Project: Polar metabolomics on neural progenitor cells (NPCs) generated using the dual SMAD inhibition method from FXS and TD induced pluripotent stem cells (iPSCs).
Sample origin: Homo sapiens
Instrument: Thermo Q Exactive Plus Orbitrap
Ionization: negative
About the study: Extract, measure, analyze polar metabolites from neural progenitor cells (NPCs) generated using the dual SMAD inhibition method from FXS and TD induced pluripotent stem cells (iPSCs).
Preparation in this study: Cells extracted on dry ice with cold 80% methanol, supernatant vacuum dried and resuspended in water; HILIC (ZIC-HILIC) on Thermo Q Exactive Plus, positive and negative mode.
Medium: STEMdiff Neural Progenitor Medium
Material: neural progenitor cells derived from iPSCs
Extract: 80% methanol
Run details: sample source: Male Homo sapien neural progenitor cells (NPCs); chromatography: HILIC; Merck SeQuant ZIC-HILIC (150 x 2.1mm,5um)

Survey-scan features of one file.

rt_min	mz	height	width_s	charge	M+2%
14.11	106.040	2.9e7	9	-	-
14.13	107.035	1.5e7	32	1	-
14.13	122.035	4.7e6	9	1	-
14.13	120.056	2.8e6	17	-	-
14.13	130.040	2.3e6	60	-	-
14.13	147.067	1.8e6	32	-	-
14.13	164.046	1.4e6	32	-	-
14.13	150.030	1.2e6	30	-	-
14.16	91.029	5.4e6	22	-	-
14.16	136.051	4.4e6	30	-	-
14.16	134.035	3.6e6	30	1	-
14.16	92.024	3.3e6	12	-	-
14.16	107.024	2.8e6	30	-	-
14.16	95.024	2.1e6	30	-	-
14.21	90.008	1.6e6	10	-	-
14.42	106.040	1.9e7	9	-	-
14.69	96.968	1.3e6	20	-	-
14.71	106.040	1.3e7	6	-	-
14.76	91.029	2.4e6	14	-	-
14.86	106.040	1.6e7	9	-	-
14.88	91.029	3.0e6	9	-	-
15.05	91.029	3.3e6	7	-	-
15.07	106.040	1.9e7	7	-	-
15.07	96.968	1.2e6	17	-	-
15.29	106.040	1.7e7	12	-	-
15.43	106.040	1.8e7	9	-	-
15.46	91.029	3.2e6	52	-	-
15.48	83.024	5.8e6	25	-	-
15.48	136.051	2.6e6	39	-	-
15.55	106.040	1.7e7	9	-	-
15.72	106.040	1.5e7	6	-	-
15.99	122.035	4.4e6	9	-	-
15.99	91.029	4.1e6	14	-	-
16.18	106.040	1.4e7	6	-	-
